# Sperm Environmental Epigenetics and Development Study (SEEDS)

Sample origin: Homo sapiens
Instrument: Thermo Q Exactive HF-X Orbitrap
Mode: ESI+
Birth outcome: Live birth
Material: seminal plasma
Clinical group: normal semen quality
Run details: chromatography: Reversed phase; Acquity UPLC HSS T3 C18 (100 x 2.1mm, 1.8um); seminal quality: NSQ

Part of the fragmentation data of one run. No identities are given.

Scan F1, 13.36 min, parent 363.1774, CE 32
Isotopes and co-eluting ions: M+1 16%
strong (>30%): 167.033
medium (5-30%): 331.150 80.948

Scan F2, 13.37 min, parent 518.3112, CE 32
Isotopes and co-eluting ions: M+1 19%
strong (>30%): 518.313
medium (5-30%): 454.296 292.154 304.156 71.086 80.948 274.143 93.022 62.060

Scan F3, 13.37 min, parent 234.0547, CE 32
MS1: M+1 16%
strong (>30%): 202.049 145.050 174.052 84.960 90.948 72.937
medium (5-30%): 55.935 156.041 142.979 220.023

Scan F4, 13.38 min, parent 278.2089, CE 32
strong (>30%): 278.211 84.960
medium (5-30%): 208.882 205.986 232.927 90.948 147.982 72.937 209.888 205.943

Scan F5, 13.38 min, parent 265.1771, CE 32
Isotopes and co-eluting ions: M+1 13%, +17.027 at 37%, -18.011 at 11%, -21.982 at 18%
strong (>30%): 265.180
medium (5-30%): 220.997 202.986 227.955 84.960 232.998 251.009 96.938 146.976 208.883

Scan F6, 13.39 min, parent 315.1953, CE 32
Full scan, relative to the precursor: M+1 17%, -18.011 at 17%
strong (>30%): 315.198 297.184
medium (5-30%): 301.061 279.174 213.128 171.117 201.128 131.086 81.069 157.101

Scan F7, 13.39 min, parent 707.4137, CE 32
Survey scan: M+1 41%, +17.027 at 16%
strong (>30%): 707.412
medium (5-30%): 689.401
weak (<5%): 671.381 355.185 60.942

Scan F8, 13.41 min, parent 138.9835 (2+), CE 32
strong (>30%): 94.690 53.821 70.715

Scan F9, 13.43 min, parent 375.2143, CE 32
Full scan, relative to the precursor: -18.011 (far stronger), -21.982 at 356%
strong (>30%): 375.217
medium (5-30%): 357.181
weak (<5%): 80.948 361.198 174.989 111.120

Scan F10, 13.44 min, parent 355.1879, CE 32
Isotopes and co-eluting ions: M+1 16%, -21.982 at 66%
strong (>30%): 313.142 301.221 220.360 54.283 69.216 61.646

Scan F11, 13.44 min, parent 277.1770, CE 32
strong (>30%): 208.883 235.168 175.073 190.874 84.960 262.929 72.937 249.082
medium (5-30%): 230.921 236.881

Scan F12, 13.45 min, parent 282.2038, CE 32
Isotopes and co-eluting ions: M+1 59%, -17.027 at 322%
strong (>30%): 250.178
medium (5-30%): 84.960 253.882 87.083

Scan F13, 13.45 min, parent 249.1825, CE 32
strong (>30%): 249.186 202.897 220.906
medium (5-30%): 188.968 170.959 202.986 174.902 156.892 184.887 192.910

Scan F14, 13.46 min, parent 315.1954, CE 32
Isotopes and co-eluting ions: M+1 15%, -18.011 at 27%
strong (>30%): 315.191 297.185
medium (5-30%): 279.174 231.139 201.128 213.128 93.070 131.086 159.115 185.095

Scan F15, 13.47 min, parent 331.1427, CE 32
strong (>30%): 247.122 98.984 229.115 285.139
medium (5-30%): 269.269 211.102 131.002 313.188 176.989 112.992

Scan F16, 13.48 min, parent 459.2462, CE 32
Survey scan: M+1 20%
strong (>30%): 459.247
medium (5-30%): 427.185 80.948 88.119

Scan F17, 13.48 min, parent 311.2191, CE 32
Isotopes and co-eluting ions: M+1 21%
strong (>30%): 311.220
weak (<5%): 84.959 218.869 208.883 296.921 146.974 225.042 284.877

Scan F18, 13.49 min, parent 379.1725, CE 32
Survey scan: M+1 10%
strong (>30%): 317.174 119.086 295.088 351.148
medium (5-30%): 80.948 277.078

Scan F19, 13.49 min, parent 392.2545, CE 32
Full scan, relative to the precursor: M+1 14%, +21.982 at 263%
strong (>30%): 308.196 374.243 392.252 57.070
medium (5-30%): 207.113 224.140 149.023 150.027
weak (<5%): 270.278 149.059

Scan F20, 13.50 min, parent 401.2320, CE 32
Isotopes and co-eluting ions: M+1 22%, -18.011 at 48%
strong (>30%): 369.201 282.086 323.199 351.196

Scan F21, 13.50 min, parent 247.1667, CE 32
strong (>30%): 247.168 219.027 233.043 189.017 201.014 171.006 203.034
medium (5-30%): 215.032 184.912 84.959

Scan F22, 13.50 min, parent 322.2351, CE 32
strong (>30%): 322.238 290.209
medium (5-30%): 208.882 308.934 218.872 190.874 72.937
weak (<5%): 290.136 220.885 248.885

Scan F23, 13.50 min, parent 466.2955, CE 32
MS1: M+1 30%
strong (>30%): 466.301
medium (5-30%): 420.293 80.948 149.097
weak (<5%): 219.750 81.070 199.792

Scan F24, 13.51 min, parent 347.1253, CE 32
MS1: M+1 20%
strong (>30%): 347.120
weak (<5%): 291.118 233.067 264.815 168.918 158.079 52.038

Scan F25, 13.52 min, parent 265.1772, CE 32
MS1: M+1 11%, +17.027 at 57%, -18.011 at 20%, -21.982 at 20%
strong (>30%): 265.180
medium (5-30%): 220.998 202.988 251.009 146.975 84.960 237.092 227.955 232.998 96.938

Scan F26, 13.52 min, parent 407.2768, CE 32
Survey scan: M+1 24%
strong (>30%): 407.278
medium (5-30%): 389.256
weak (<5%): 371.215 353.203 375.180 255.129 325.208 71.085 80.948

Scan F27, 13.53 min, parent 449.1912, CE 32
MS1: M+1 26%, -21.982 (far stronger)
strong (>30%): 449.186
medium (5-30%): 431.181 417.158 80.947 405.196 430.293 431.308
weak (<5%): 90.905 163.038 63.032

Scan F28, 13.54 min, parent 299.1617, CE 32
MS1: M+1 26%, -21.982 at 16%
strong (>30%): 299.161
weak (<5%): 215.144

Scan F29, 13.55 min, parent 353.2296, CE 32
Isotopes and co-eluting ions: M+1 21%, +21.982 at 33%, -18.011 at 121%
strong (>30%): 324.957 335.195 247.076 95.085 66.005 181.079

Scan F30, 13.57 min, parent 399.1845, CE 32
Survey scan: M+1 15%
strong (>30%): 399.185
medium (5-30%): 381.171 349.252 84.081 273.080 381.282 291.090 56.965 340.242
weak (<5%): 372.255

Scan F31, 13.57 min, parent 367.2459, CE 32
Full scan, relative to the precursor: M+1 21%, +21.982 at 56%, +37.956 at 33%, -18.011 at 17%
strong (>30%): 367.246
weak (<5%): 80.948 335.218 323.258 362.039 69.089 91.054

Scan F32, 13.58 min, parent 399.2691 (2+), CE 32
strong (>30%): 417.195 381.171
medium (5-30%): 349.247 381.267 84.080 372.249 431.206 363.247 381.749 349.751

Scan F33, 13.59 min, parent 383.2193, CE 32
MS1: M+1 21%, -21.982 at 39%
strong (>30%): 383.219
weak (<5%): 365.204

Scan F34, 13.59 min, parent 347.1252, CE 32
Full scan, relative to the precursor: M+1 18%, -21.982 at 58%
strong (>30%): 347.123 233.071
medium (5-30%): 251.086 189.044

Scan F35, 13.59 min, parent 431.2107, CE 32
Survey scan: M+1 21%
strong (>30%): 399.185 417.193
medium (5-30%): 381.174 98.984
weak (<5%): 195.032

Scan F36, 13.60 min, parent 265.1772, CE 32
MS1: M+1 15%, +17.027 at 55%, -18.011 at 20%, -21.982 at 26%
strong (>30%): 220.994 84.960 227.953 202.985 146.975 232.997 251.007 237.908 209.118 220.951

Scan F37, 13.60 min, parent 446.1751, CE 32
strong (>30%): 398.147 414.153 302.796 55.935 216.792 124.059

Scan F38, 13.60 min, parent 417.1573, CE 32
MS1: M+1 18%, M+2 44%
strong (>30%): 80.948 399.182 302.768 83.015

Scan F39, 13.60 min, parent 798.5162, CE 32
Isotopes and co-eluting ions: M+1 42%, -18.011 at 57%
strong (>30%): 798.510 464.286 780.495
medium (5-30%): 446.278 159.081 302.790 323.114 438.231 382.656 448.304

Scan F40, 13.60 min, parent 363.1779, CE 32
strong (>30%): 80.948 215.773 319.397

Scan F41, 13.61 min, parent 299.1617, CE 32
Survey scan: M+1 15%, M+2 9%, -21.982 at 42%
strong (>30%): 145.102
medium (5-30%): 285.033 281.192 215.145 159.083 283.051 84.961 255.863 285.866 253.849

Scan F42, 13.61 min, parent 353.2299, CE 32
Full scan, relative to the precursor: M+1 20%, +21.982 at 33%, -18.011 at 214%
strong (>30%): 353.230
medium (5-30%): 255.139
weak (<5%): 335.207 258.099 122.968 92.995

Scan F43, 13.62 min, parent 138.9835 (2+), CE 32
strong (>30%): 158.677 232.382 179.827 204.699 126.472 125.457 67.722 181.698 51.328 168.507

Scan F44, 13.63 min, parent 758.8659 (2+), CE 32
strong (>30%): 740.473 598.892 424.269 439.911
medium (5-30%): 596.894 599.890 741.475 422.260 302.791 917.836

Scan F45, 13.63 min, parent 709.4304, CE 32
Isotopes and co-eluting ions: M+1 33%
strong (>30%): 709.428
medium (5-30%): 691.412
weak (<5%): 674.975 108.788

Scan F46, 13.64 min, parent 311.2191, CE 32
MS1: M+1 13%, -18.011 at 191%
strong (>30%): 311.220
weak (<5%): 80.947 206.870 84.960 225.043 208.884 296.912 218.869 72.937 265.019

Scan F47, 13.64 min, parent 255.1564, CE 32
strong (>30%): 84.960 222.994 213.010 208.979 241.005 226.985
medium (5-30%): 194.999 164.988 240.939 196.957

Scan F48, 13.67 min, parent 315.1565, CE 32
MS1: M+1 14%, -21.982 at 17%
strong (>30%): 297.186 301.059 256.235 297.299 84.960 231.138 93.071 213.128 95.085 80.948

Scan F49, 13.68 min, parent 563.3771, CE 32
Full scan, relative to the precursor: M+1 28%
strong (>30%): 563.378
weak (<5%): 80.948 470.471 364.341 180.043 192.969

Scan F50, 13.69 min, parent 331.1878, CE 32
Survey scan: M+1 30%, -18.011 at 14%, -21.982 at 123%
strong (>30%): 331.192
medium (5-30%): 98.984
weak (<5%): 174.988 317.125 72.923 176.991 296.946 84.959

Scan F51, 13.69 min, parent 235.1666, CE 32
strong (>30%): 206.930 207.054 179.107 84.960 189.045 106.963 158.906 140.895 145.017 57.070

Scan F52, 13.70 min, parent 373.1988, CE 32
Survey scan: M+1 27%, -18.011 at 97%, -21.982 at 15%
strong (>30%): 373.196
weak (<5%): 80.947 271.066 218.924 298.312 225.091 245.754

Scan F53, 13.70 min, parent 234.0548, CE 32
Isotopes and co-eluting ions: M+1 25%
strong (>30%): 145.050 202.048 174.052 90.948 84.959
medium (5-30%): 72.937 158.974 142.980 220.031 173.050

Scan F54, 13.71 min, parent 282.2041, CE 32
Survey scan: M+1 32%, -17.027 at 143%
strong (>30%): 250.178
medium (5-30%): 84.960 253.883 250.231
weak (<5%): 243.130

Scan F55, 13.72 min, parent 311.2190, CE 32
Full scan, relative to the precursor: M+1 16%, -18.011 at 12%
strong (>30%): 311.220
weak (<5%): 294.053 84.960 185.041 80.948 225.045 296.914 208.884 218.871 116.101

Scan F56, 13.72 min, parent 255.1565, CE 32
strong (>30%): 84.960 222.995 213.010 241.004 208.979 194.999 226.988
medium (5-30%): 164.987 139.073 240.938

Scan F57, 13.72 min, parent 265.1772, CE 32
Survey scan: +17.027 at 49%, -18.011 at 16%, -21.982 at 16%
strong (>30%): 265.178
medium (5-30%): 220.996 202.987 84.960 227.953 236.957 146.975 251.006 237.908 96.938

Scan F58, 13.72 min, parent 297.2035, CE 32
strong (>30%): 283.030 297.201 281.050 265.179 253.865
medium (5-30%): 265.021 268.823 266.998 84.959 73.047

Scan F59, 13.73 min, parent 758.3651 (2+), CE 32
strong (>30%): 598.895 740.492 599.887 439.915 596.905
medium (5-30%): 435.925 437.920 291.809 918.837 422.291

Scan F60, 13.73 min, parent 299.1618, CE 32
strong (>30%): 253.850 281.192 285.027 215.143 145.102 270.816 201.129 255.860 84.960 272.856

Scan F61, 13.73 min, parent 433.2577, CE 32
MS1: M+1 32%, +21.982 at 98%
strong (>30%): 401.201 419.208 397.235
medium (5-30%): 379.224 98.984 383.193 319.121 301.110 71.086 285.147

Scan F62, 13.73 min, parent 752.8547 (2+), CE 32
strong (>30%): 598.894 439.915 599.881
medium (5-30%): 297.819 154.003

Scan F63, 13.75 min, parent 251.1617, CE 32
strong (>30%): 98.984 173.011 161.011 219.017 206.979
medium (5-30%): 99.080 158.995 80.947 191.019 84.960

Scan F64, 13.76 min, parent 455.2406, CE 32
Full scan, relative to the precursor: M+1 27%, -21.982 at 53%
strong (>30%): 455.236
medium (5-30%): 203.883 72.405 79.212 77.181 143.301 81.576 83.221

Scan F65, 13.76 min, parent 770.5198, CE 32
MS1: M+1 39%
strong (>30%): 436.308 752.499 434.294 302.803
medium (5-30%): 334.199 174.870 361.930 147.156 132.831

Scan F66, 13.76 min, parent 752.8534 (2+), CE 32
strong (>30%): 598.894 439.912 599.893
medium (5-30%): 757.838 397.912 173.867 147.005 1325.757 440.916 1468.973

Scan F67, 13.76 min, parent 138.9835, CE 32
strong (>30%): 105.291 78.748

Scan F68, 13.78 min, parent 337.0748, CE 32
strong (>30%): 337.076
medium (5-30%): 218.867
weak (<5%): 127.037 220.885 202.872 322.921 290.962 308.973 291.104 301.219

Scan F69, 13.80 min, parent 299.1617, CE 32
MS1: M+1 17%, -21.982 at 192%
strong (>30%): 299.160
weak (<5%): 185.130 255.856 113.932

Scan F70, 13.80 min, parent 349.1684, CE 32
strong (>30%): 84.960 335.153 317.142
medium (5-30%): 102.970 272.980 279.087
weak (<5%): 317.213 299.198 223.026 71.952

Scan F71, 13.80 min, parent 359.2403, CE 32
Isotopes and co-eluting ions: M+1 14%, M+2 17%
strong (>30%): 359.236
weak (<5%): 345.139 265.114 82.945 229.087 297.104 247.101 279.089 218.124 83.022

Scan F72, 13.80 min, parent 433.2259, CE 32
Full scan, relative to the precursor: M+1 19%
strong (>30%): 401.200 419.211
medium (5-30%): 383.184 145.050 433.222
weak (<5%): 275.096 293.105 80.948 171.067 234.983

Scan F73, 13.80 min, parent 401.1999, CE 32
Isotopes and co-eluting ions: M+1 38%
strong (>30%): 401.199
medium (5-30%): 383.192 293.103 369.190 355.032 240.979 211.065
weak (<5%): 80.949 383.297 373.221

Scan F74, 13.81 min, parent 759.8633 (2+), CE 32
strong (>30%): 598.891 439.915 599.893
medium (5-30%): 757.860 405.875 435.922 584.901 453.929 920.821 600.896

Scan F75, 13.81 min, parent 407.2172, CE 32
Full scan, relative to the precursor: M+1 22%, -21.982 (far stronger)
strong (>30%): 407.215
medium (5-30%): 63.480 83.102 67.373

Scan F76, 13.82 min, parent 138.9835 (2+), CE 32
strong (>30%): 179.456 54.992

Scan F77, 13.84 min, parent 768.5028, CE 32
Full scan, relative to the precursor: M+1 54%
strong (>30%): 768.507 750.496
medium (5-30%): 434.288 732.477 704.485 396.455

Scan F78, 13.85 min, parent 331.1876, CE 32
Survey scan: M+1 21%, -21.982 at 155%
strong (>30%): 98.984 317.152
medium (5-30%): 84.960 296.958 299.163 261.066 176.990 202.879 71.085 56.901

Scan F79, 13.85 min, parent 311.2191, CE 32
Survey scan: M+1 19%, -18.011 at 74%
strong (>30%): 311.222
weak (<5%): 84.960 80.948 296.909 218.866 208.884 225.045 301.890 264.877 283.030

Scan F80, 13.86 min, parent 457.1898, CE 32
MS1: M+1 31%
strong (>30%): 443.175 425.166
medium (5-30%): 399.182 381.170 457.192 203.880 233.269 186.853 80.948 96.003

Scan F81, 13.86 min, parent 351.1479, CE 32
strong (>30%): 337.132 84.960
medium (5-30%): 322.958 218.869 202.874 304.941 220.883 319.128 274.980 333.188

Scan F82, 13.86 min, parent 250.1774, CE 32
strong (>30%): 173.011 98.984 203.897 161.012 221.905 80.948 82.945 113.941 127.956 175.903

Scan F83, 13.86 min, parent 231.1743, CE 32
strong (>30%): 217.026 84.960 201.024 216.925 105.033 187.009 184.950 131.085
medium (5-30%): 141.016

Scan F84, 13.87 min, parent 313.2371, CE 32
strong (>30%): 299.062 91.054
medium (5-30%): 281.051 149.023 296.955 283.032 300.064 84.960 220.885 295.227

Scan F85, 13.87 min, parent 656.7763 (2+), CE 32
strong (>30%): 286.068 162.076 447.137 448.124 268.058 243.026
medium (5-30%): 124.016 404.095 142.027 144.066

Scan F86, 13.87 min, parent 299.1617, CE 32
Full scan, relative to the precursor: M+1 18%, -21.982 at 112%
strong (>30%): 285.031 285.139 283.045 215.143 271.860 281.190 84.960 285.864 270.819 255.862

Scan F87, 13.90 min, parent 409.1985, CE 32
strong (>30%): 282.792 177.811 72.973

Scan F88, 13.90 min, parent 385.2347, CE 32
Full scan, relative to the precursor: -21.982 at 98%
strong (>30%): 80.948 353.199 234.798 170.038 102.034 155.038

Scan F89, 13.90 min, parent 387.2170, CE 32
strong (>30%): 80.948 85.029 113.940 230.887 85.070 245.293 72.922

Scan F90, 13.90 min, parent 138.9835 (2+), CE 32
strong (>30%): 69.843 219.667 75.682 161.478 270.057 90.029

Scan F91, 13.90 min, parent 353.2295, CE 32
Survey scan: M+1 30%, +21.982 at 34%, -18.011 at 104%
strong (>30%): 353.232
medium (5-30%): 80.948
weak (<5%): 73.064 204.869 324.950 221.276 69.990 90.897

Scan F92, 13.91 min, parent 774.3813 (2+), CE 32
strong (>30%): 598.892 439.914 757.859 916.846
medium (5-30%): 599.897 584.915 917.821 755.506 435.922 758.862

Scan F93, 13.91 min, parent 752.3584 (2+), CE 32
strong (>30%): 598.891 439.914 599.882
medium (5-30%): 596.898 302.817 437.919 734.407 423.900 308.807 291.803

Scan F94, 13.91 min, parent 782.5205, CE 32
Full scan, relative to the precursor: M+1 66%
strong (>30%): 448.306
medium (5-30%): 764.509 782.521 348.215 299.200 302.208 222.150
weak (<5%): 302.785 107.073 176.144

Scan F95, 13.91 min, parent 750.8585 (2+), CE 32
strong (>30%): 598.899 439.910 596.894
medium (5-30%): 810.749 1380.801 428.883 120.661 217.108

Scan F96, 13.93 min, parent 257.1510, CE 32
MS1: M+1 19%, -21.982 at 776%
strong (>30%): 242.933 257.148 84.960 80.948
medium (5-30%): 242.994 200.924 216.912 196.956 82.945 197.013

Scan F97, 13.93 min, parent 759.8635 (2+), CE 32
strong (>30%): 598.892 439.916 599.894
medium (5-30%): 757.866 920.829 584.898 435.921 405.875 453.924 600.891

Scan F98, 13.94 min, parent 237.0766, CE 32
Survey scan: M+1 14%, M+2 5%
strong (>30%): 224.066
medium (5-30%): 99.080 205.990 208.070 197.927 84.960 149.060 196.919 73.047 179.918

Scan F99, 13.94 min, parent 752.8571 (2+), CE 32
strong (>30%): 598.891 418.263 439.916
medium (5-30%): 599.890 596.894 814.773 734.464 584.905 757.862 397.902

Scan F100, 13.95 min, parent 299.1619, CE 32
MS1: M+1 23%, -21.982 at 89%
strong (>30%): 285.028 215.141 281.190 255.859 281.051 270.816 283.040 285.861 84.959 238.828

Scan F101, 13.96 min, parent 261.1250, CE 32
strong (>30%): 261.129
weak (<5%): 135.013 84.959 233.107 247.050 201.044 153.023 215.097 186.930 169.925

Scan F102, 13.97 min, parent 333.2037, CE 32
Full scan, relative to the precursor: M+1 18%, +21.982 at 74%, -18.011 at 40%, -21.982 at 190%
strong (>30%): 218.869 277.106 315.198 84.959 301.219 297.185 91.055 248.099
medium (5-30%): 285.310

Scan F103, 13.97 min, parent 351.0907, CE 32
strong (>30%): 351.092 218.868 322.959 220.883 202.873 304.941
medium (5-30%): 337.136 258.865 319.223 274.980

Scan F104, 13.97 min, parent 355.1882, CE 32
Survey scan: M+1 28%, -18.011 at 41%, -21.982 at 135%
strong (>30%): 355.183
medium (5-30%): 345.111 289.055 73.046 323.096
weak (<5%): 93.918

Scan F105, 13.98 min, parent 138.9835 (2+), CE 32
strong (>30%): 261.016 129.955 75.236 134.317

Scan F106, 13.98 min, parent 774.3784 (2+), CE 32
strong (>30%): 598.892 439.916 599.894
medium (5-30%): 917.847 757.870 758.854 584.901 600.889 596.893 916.838

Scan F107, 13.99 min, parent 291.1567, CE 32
strong (>30%): 263.094 245.084 218.867
medium (5-30%): 249.189 259.106 277.110 220.884 243.068 72.937 276.945

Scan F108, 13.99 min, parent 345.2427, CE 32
strong (>30%): 256.236 296.951 278.942 314.963 215.143 255.233 202.873
medium (5-30%): 220.882 80.948 308.973

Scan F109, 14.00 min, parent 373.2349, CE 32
strong (>30%): 373.229 345.114
medium (5-30%): 363.124 80.948

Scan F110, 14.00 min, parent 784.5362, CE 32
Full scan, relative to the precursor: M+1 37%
strong (>30%): 448.308
medium (5-30%): 450.321 766.505 430.293 348.215 132.887 209.211

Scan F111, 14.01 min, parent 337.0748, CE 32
strong (>30%): 337.075
medium (5-30%): 218.868 220.884 202.872 318.216
weak (<5%): 290.962 322.922 308.972 208.883 308.905

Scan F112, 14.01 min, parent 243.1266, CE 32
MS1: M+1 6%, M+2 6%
strong (>30%): 229.112
medium (5-30%): 211.101 56.965 220.884 196.964
weak (<5%): 99.080 105.033 202.874 84.960 210.981

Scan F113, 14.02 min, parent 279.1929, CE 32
strong (>30%): 149.023 279.191
medium (5-30%): 167.032 235.011 81.070 217.002
weak (<5%): 84.960 71.086 247.011 95.086

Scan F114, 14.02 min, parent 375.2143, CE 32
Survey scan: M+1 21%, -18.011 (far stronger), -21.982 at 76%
strong (>30%): 375.215
weak (<5%): 80.948

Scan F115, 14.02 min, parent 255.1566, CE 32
strong (>30%): 84.960 222.994 213.010 241.005 208.978
medium (5-30%): 195.000 226.982 164.989 190.969 139.073

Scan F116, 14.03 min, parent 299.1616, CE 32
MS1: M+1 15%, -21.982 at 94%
strong (>30%): 299.165
medium (5-30%): 255.861 285.030 281.192 253.849 215.142 283.049 84.960 203.143 80.948

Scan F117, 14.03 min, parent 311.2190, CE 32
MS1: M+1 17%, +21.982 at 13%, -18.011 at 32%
strong (>30%): 311.219
weak (<5%): 84.960 225.045 296.911 80.948 202.874 284.879 82.945 208.883 218.870

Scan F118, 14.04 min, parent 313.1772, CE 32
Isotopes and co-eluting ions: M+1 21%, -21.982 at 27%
strong (>30%): 313.175
medium (5-30%): 299.062 91.054 149.024 281.051
weak (<5%): 283.030 202.873 296.953 80.948 144.996
